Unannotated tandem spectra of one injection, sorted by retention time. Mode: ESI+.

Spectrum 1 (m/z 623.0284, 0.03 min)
247.9317	167
331.9523	270
393.9647	204
415.9758	152
455.9866	204
475.9979	305
477.9883	468
540.0060	999
558.0173	286
623.0320	835

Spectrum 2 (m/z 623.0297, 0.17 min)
287.9569	145
289.9488	269
331.9532	385
351.9638	168
413.9814	205
455.9844	297
477.9883	544
540.0085	999
558.0162	249
623.0292	703

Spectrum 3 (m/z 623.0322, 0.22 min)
331.9571	261
351.9563	188
393.9742	324
415.9672	279
455.9882	236
475.9944	203
477.9886	439
540.0065	895
558.0204	313
623.0378	999

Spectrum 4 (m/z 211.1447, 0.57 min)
98.0564	696
110.0590	142
114.0884	474
137.0698	133
138.1271	578
153.0684	120
154.0745	999
155.1553	143
183.1499	192
211.1440	979

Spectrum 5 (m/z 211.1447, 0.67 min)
98.0572	729
114.0890	457
127.0801	188
138.1292	921
153.0639	251
154.0726	999
155.0701	228
155.1526	206
183.1504	194
211.1459	886

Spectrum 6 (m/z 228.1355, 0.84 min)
96.0747	157
113.0366	368
113.1071	878
125.0714	646
127.0391	215
136.1116	97
141.1005	999
153.0958	190
181.0938	599
211.1105	144

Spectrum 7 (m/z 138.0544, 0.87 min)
91.0489	168
92.0464	156
93.0522	436
107.0565	206
108.0652	437
109.0736	370
110.0774	186
120.0417	285
121.0748	999
138.0544	430

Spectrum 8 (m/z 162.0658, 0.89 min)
93.0444	62
105.0632	69
111.0494	48
120.0542	999
121.0542	186
130.0612	53
136.0637	58
143.0712	53
144.0572	168
146.0632	90

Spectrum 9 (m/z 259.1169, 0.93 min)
98.0546	160
107.0461	999
113.0704	247
120.0799	177
130.0627	190
136.0770	524
146.0532	115
154.0732	283
155.0813	155
170.0714	181

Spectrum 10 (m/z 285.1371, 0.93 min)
93.0426	158
110.0696	999
120.0804	661
130.0634	640
136.0608	229
212.1196	556
213.1150	144
257.1393	264
268.1097	165
285.1391	529

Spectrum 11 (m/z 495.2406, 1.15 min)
130.0670	24
136.0626	107
137.0607	35
259.1168	999
260.1176	123
261.1208	130
283.1123	49
284.1365	30
298.1009	50
299.1044	31

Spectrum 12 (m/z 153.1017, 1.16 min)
93.0510	132
107.0598	306
108.0668	116
109.0700	200
121.0764	298
122.0839	624
123.0887	999
124.0952	171
135.0903	844
136.0956	152

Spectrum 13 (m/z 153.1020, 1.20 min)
107.0569	307
109.0713	137
110.0822	127
120.0651	203
121.0720	296
122.0820	775
123.0899	978
124.0916	164
135.0918	999
136.0956	127

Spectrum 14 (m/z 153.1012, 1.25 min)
107.0585	327
109.0720	133
119.0132	166
120.0183	156
120.0657	237
121.0732	237
122.0824	470
123.0880	999
135.0871	885
136.0922	124

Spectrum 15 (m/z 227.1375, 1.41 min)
98.0598	113
125.0685	999
136.1067	146
137.1023	117
138.0970	98
153.1020	112
170.0679	88
181.0983	719
213.0924	90
227.1379	325

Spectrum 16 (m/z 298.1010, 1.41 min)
130.0628	124
136.0600	999
146.0574	131
157.0710	141
158.0629	88
160.0296	97
185.0678	138
197.1256	102
211.0877	86
283.1019	169

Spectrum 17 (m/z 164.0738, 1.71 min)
95.0337	242
105.0683	308
108.0441	246
120.0442	367
121.0522	736
122.0600	249
136.0748	245
146.0603	410
149.0462	189
164.0701	999

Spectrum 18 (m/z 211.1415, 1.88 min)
98.0575	411
114.0897	198
127.0872	56
138.1274	426
153.0651	101
154.0742	999
155.0784	88
155.1523	93
183.1495	138
211.1453	559

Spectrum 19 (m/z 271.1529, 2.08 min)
114.0926	86
130.0670	186
136.0620	148
137.0683	91
165.0890	999
211.1529	129
235.0893	123
252.1077	88
253.1044	184
271.1552	83

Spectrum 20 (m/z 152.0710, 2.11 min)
92.0437	311
93.0542	865
94.0577	213
103.0143	612
110.0577	124
119.0106	999
120.0244	554
121.0319	136
135.0422	473
152.0743	365

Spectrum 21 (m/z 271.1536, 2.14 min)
130.0614	158
136.0610	85
137.0659	55
138.0759	74
165.0881	999
166.0916	52
207.0859	56
235.0876	55
251.1181	58
271.1555	68

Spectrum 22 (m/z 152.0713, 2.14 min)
92.0353	89
93.0537	999
103.0157	441
104.0202	56
119.0109	795
120.0238	576
121.0374	87
135.0447	373
137.0474	66
152.0687	287

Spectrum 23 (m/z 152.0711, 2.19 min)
92.0399	185
93.0536	822
94.0563	130
103.0157	348
119.0113	999
120.0248	550
133.0522	67
135.0460	276
136.0400	78
152.0701	270

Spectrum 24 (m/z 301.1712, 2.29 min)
102.0907	244
130.0654	525
131.0638	134
147.0429	149
163.0733	999
165.0846	310
177.0865	138
211.0897	177
223.0831	175
284.1378	158

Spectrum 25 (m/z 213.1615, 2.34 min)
98.0580	182
114.0894	476
125.0209	324
140.1435	999
141.1483	176
154.0699	167
182.0856	276
195.1007	208
211.1348	198
213.1610	276

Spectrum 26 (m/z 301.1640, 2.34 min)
130.0625	260
136.0698	57
138.0736	49
163.0714	999
165.0896	161
177.0920	106
211.0854	75
265.0927	83
282.1238	52
283.1169	50

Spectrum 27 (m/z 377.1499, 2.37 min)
105.0709	168
163.0729	529
177.0875	999
178.0916	157
209.1162	141
229.1039	221
257.1057	235
285.1754	130
300.1067	183
360.1176	312

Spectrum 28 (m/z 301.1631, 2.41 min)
130.0642	999
131.0712	210
155.0671	534
163.0719	792
185.0716	256
211.0875	313
223.0849	577
267.1116	446
268.1205	236
299.1750	439

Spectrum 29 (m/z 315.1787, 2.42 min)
105.0708	86
130.0674	121
155.0747	145
163.0720	999
164.0669	136
169.0807	89
177.0826	162
209.1155	124
265.0840	92
315.1789	124

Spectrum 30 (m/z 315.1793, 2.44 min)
146.0610	103
163.0734	999
165.0871	147
177.0921	217
209.1161	182
223.0912	103
265.0844	106
268.1103	110
313.1409	104
315.1773	236

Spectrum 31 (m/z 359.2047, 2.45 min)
144.0786	96
149.0654	96
163.0747	194
177.0906	999
178.0893	152
215.0903	93
241.0756	93
253.1384	120
263.1111	196
359.2039	354

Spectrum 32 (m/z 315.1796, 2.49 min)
136.0606	78
155.1143	74
163.0708	999
164.0724	164
171.0939	68
177.0868	417
209.1124	145
268.0868	71
271.1220	68
298.1586	89

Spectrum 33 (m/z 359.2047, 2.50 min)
114.0925	103
158.0570	111
163.0710	302
177.0864	999
178.0909	139
207.0925	178
209.1221	112
257.1159	87
285.0673	89
331.0737	89

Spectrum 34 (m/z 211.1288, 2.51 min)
98.0593	164
114.0552	73
120.0711	79
138.1234	125
154.0686	213
164.1097	115
169.0755	87
182.0847	999
183.0858	126
211.1250	824

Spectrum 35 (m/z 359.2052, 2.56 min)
96.0567	69
143.0721	79
163.0727	163
177.0886	999
178.0953	165
207.1021	117
253.1390	103
287.1138	70
357.1839	72
359.2069	187

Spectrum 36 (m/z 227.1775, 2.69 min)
98.0940	357
112.1113	216
113.0336	203
114.0900	711
154.1581	999
155.1616	228
181.0704	217
182.0818	383
225.1357	207
227.1742	254

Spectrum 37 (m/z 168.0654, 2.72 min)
91.0454	233
94.0619	190
97.0232	143
108.0488	117
122.0593	531
126.0542	999
127.0543	143
140.0487	147
150.0567	634
153.0506	147

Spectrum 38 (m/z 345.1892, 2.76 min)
105.0629	62
163.0741	999
169.0782	51
177.0881	497
178.0883	103
209.1175	109
210.1378	54
239.1283	86
253.1414	55
343.1323	55

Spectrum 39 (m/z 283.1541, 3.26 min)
167.0624	156
177.0858	999
185.0717	204
206.0893	129
207.0908	151
211.0854	118
222.0813	156
237.1021	155
247.0893	139
265.0999	267

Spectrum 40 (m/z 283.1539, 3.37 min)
91.0511	125
117.0562	127
126.0910	138
130.0650	158
131.0579	119
150.0915	155
163.0736	138
171.9965	280
177.0888	999
185.0662	203

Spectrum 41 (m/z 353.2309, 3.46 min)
95.0527	58
105.0686	52
120.0786	50
159.1158	52
177.0873	62
227.0872	93
247.0798	99
335.2163	53
351.2091	224
353.2320	999

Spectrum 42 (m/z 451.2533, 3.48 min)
177.0882	999
178.0905	93
207.0997	368
208.1020	28
253.1441	71
254.1419	23
267.1268	34
283.1521	164
284.1546	30
329.1964	52

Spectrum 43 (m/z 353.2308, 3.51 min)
105.0684	79
131.0796	63
147.0794	86
163.1498	62
227.0859	199
228.0918	70
278.2234	66
333.1897	75
351.2042	240
353.2284	999

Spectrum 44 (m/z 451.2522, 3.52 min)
177.0890	999
178.0902	81
193.1240	14
207.0998	290
208.1052	44
223.1331	21
253.1439	122
283.1543	136
284.1546	31
329.1963	39

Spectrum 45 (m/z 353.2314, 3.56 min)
177.0761	44
211.0658	49
227.0713	69
229.0786	52
238.0978	61
247.0890	77
287.1219	46
333.1813	52
351.2029	169
353.2304	999

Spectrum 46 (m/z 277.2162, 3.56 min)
91.0514	59
93.0635	44
165.0928	55
205.0762	999
206.0809	120
233.0718	578
234.0733	50
251.0830	173
261.0670	148
262.0747	85

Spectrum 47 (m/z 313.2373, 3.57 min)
91.0497	397
93.0673	227
95.0803	288
105.0650	175
107.0815	215
109.0984	999
119.0828	210
133.0987	177
277.2197	385
278.2138	239

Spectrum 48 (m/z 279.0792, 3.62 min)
201.0554	26
205.0766	999
206.0794	158
207.0904	29
219.0481	21
233.0736	614
234.0743	98
251.0841	237
252.0919	37
261.0660	51

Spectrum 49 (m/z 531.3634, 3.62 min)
102.0862	265
119.1185	120
201.1248	333
202.1229	184
255.2093	216
273.2169	999
274.2194	146
355.2244	787
356.2270	233
395.3322	148

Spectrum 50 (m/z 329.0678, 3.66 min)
185.0766	165
197.0608	305
227.0768	138
255.0650	207
283.0611	999
284.0634	178
293.2145	155
296.0398	402
311.0662	313
314.0739	197

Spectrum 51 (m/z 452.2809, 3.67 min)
102.0937	375
163.0626	539
177.0866	679
178.0831	453
195.0986	507
207.1035	999
211.0913	390
222.1401	367
223.1343	367
449.2851	577

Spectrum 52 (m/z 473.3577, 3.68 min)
102.0889	172
109.0996	133
161.1339	119
207.1069	192
273.2209	999
274.2230	225
315.2285	650
395.3283	298
413.3432	146
471.2362	128

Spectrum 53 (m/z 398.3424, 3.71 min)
211.0901	21
213.0933	17
231.1120	17
259.0995	26
291.1830	20
324.0906	22
354.1364	20
395.2333	22
396.3254	88
398.3427	999

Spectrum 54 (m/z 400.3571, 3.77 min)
105.0755	26
143.0797	23
185.0865	33
186.0779	25
243.0763	27
245.1247	29
253.1120	26
397.2607	94
398.3438	384
400.3569	999

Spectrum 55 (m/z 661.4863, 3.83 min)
109.0994	999
155.1078	377
163.0719	216
173.1163	485
177.0867	541
207.1003	422
277.2183	477
295.2296	361
353.2308	640
354.2302	214

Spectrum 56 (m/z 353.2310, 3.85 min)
102.0900	57
177.0869	100
247.0934	65
293.0740	79
307.1036	64
311.0918	123
335.0963	117
335.2193	68
351.2113	137
353.2304	999

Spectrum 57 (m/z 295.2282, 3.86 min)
91.0502	251
105.0664	325
107.0868	295
131.0779	173
133.0989	126
151.1120	165
225.0592	124
249.0510	215
282.0512	999
283.0544	132

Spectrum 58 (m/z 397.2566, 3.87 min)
98.0912	52
146.0609	52
185.0573	71
225.0923	65
235.0873	55
278.2252	54
335.1426	95
394.3098	446
395.2762	81
397.2580	999

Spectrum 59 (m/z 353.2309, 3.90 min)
255.0606	260
293.0572	265
294.0550	101
307.0941	92
311.0975	388
312.1013	74
335.0875	409
335.2223	141
351.2124	217
353.2300	999

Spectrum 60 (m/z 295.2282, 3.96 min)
105.0721	88
107.0857	102
119.0815	108
177.1192	78
221.1180	98
224.0479	92
249.0494	342
277.2161	202
282.0553	999
283.0600	139

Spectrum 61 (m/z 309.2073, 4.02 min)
91.0501	167
119.0799	263
147.0836	185
205.0767	679
233.0752	275
261.0643	366
273.1815	243
279.0780	999
280.0779	275
291.1998	207

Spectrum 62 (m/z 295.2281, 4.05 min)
91.0505	75
93.0668	54
95.0815	63
105.0691	59
107.0855	97
224.0467	88
253.0492	61
277.2186	162
282.0553	999
283.0570	131

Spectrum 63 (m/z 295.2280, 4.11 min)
91.0504	24
107.0800	28
224.0456	42
225.0553	44
253.0526	33
254.0578	34
277.2170	62
281.0495	50
282.0548	999
283.0559	103

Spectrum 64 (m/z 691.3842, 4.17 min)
163.0719	530
177.0887	999
207.1000	793
208.1004	100
209.1118	77
239.1239	364
253.1425	252
283.1522	513
284.1520	117
377.2282	67

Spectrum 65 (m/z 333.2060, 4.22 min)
95.0816	97
163.0727	632
165.0880	131
177.0901	999
178.0938	109
207.0995	289
209.1171	319
210.1215	110
239.1224	447
253.1472	97

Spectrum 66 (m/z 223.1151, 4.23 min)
91.0537	76
121.0936	64
146.0688	62
149.0270	139
168.0752	98
169.0729	338
205.0815	249
206.0844	999
207.0927	552
208.1108	88

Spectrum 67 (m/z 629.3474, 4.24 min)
177.0884	999
178.0871	73
207.1004	420
253.1475	113
283.1507	349
316.2941	87
317.1378	191
333.1933	115
335.2178	101
407.0994	74

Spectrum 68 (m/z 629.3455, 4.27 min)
177.0879	999
178.0907	83
207.0978	545
253.1414	114
283.1540	280
315.3152	73
317.1406	157
333.2058	118
335.2266	114
349.1962	80

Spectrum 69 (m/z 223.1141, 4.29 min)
105.0645	76
121.0360	68
149.0201	67
167.0518	70
169.0762	307
180.0786	84
205.0794	125
206.0826	999
207.0926	837
208.0930	64

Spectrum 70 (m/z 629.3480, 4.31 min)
119.1121	35
177.0883	999
178.0932	80
207.0991	639
208.1045	73
253.1440	173
283.1539	255
284.1573	70
336.2531	37
627.3380	55

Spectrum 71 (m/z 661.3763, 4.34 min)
163.0729	55
177.0887	999
178.0890	102
207.1003	849
208.1005	87
239.1283	43
253.1430	111
283.1528	603
284.1566	76
351.2135	70

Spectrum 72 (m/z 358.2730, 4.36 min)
100.0362	334
102.0894	951
112.0403	137
137.1072	149
154.0872	214
165.1009	161
201.1246	999
298.2717	270
319.2358	890
320.2367	184

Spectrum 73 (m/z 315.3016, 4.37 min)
102.0883	999
163.0742	189
167.0606	319
185.0723	398
266.1283	423
267.1349	367
287.1350	282
298.2741	186
313.2641	230
315.3038	227

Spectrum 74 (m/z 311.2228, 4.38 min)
105.0674	60
167.0607	321
168.0674	58
185.0724	999
186.0760	81
213.0679	175
248.1167	200
249.1158	59
266.1315	825
267.1352	273

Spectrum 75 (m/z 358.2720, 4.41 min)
95.0781	189
102.0908	734
177.0866	234
185.0720	183
201.1222	999
202.1292	181
298.2821	267
305.2306	170
319.2380	839
320.2318	279

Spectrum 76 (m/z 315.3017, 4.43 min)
102.0882	238
185.0728	219
266.1265	201
267.1257	129
271.0887	130
272.1030	230
286.1277	167
287.1288	999
295.0629	173
298.2747	199

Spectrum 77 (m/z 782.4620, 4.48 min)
257.0594	60
454.1473	61
565.3202	67
582.3424	229
583.3495	75
664.3459	145
764.4473	96
765.4419	66
780.4657	82
782.4618	999

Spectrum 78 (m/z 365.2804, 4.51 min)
100.0367	243
102.0896	999
112.0375	110
165.1039	125
177.0885	206
201.1233	901
207.0974	106
283.1387	107
312.2896	224
319.2368	646

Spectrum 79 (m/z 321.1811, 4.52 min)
163.0729	58
177.0889	999
178.0902	111
207.1000	162
223.1308	80
237.1131	48
253.1429	193
283.1541	106
302.2087	113
303.2135	132

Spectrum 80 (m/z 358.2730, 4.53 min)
100.0377	239
102.0882	999
154.0858	197
165.1027	151
177.0893	247
187.0999	144
201.1241	748
305.2215	641
312.2912	312
319.2310	177

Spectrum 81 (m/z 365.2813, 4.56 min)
100.0364	220
102.0894	864
112.0369	126
177.0896	212
201.1240	999
207.0986	141
283.1439	130
312.2930	227
319.2354	781
320.2377	128

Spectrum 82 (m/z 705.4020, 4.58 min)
163.0750	16
177.0901	999
178.0913	80
207.0994	629
208.1028	86
253.1455	93
254.1449	22
283.1545	391
284.1580	69
329.1957	56

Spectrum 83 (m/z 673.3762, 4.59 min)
177.0896	999
178.0929	115
207.1003	353
283.1555	234
284.1562	134
335.2204	128
357.2031	215
359.2162	211
361.2319	165
369.2067	123

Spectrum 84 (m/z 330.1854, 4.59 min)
84.0816	74
95.0798	130
102.0882	999
107.0779	86
109.1051	73
121.0487	86
195.0240	122
213.0530	108
268.2723	173
312.2989	100

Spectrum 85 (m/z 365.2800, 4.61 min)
100.0365	96
102.0887	340
177.0892	999
201.1235	370
207.0998	457
253.1431	315
283.1521	223
312.2925	84
319.2367	335
363.2180	82

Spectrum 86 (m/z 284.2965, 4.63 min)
95.0812	110
130.0638	118
168.0801	120
195.0820	254
196.0812	142
197.0780	151
223.0956	285
241.0987	749
266.2801	120
284.2985	999

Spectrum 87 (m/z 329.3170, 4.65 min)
102.0886	999
167.0561	354
185.0714	437
186.0741	145
229.0742	151
268.2633	273
280.1452	229
281.1464	268
312.3017	172
329.3193	245

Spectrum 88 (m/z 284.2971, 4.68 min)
95.0908	192
154.0751	121
168.0774	124
195.0883	433
196.0826	395
223.0939	402
241.0990	981
242.0975	277
269.0899	159
284.2969	999

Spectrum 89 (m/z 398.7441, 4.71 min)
100.0338	654
102.0905	746
165.1020	523
177.0855	602
200.1135	628
257.0642	458
318.2232	584
339.6920	929
340.1856	999
398.7444	968

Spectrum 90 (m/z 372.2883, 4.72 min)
100.0368	178
102.0891	899
138.0908	135
154.0846	154
165.1018	165
201.1238	999
268.2637	911
269.2648	201
319.2344	812
326.3060	221

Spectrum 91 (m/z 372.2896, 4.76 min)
100.0365	263
102.0889	898
112.0381	85
154.0855	129
165.1041	173
201.1241	999
202.1277	116
319.2352	941
320.2414	137
326.3061	262

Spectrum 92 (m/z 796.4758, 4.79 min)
177.0862	81
283.1483	73
596.3598	203
597.3646	79
678.3662	114
696.3900	72
778.4635	161
779.4654	85
794.4832	68
796.4742	999

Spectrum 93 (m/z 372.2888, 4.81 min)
100.0363	250
102.0890	913
112.0391	95
154.0853	112
165.1022	125
201.1247	999
202.1260	111
319.2345	933
320.2389	161
326.3047	284

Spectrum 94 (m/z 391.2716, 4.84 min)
177.0901	999
195.0830	106
207.0957	252
219.0919	134
291.7043	161
332.2222	291
333.2465	108
341.2222	147
376.7212	122
391.2684	403

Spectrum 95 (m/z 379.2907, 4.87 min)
95.0819	117
100.0356	170
102.0881	719
140.0657	165
154.0839	118
168.1045	147
183.1094	120
184.0996	146
201.1231	999
319.2344	616

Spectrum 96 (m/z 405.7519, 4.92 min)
102.0880	999
200.1173	358
239.0508	288
257.0650	382
325.1194	272
346.6959	601
347.2037	319
355.1263	309
355.6999	237
405.7474	412

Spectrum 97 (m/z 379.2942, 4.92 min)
100.0378	194
102.0888	999
137.1064	125
138.0900	108
165.1013	171
201.1237	952
202.1260	133
319.2353	771
320.2389	146
340.3239	188

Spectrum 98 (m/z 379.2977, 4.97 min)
100.0358	252
102.0894	918
138.0925	110
154.0856	123
165.1011	121
201.1247	999
202.1253	125
319.2357	864
320.2385	128
340.3213	222

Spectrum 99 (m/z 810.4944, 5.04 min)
454.1574	82
493.2875	78
495.2807	85
528.2909	102
610.3678	184
692.3824	162
792.4742	105
793.4739	74
808.4887	106
810.4913	999

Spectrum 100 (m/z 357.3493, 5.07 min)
91.0468	81
95.0807	139
102.0881	999
103.0937	101
109.0997	85
121.0933	74
282.2776	75
310.0944	62
340.3166	253
357.3460	621

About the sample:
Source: Actinomycetes
Instrument: micrOTOF II
Study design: Marine actinomycete mono- and co-cultures were profiled by mass spectrometry to study microbial interactions and antibiotic production. Replicate cultures and blanks were run.
Method: micrOTOF II
Project: Marine Actino coculture replicates
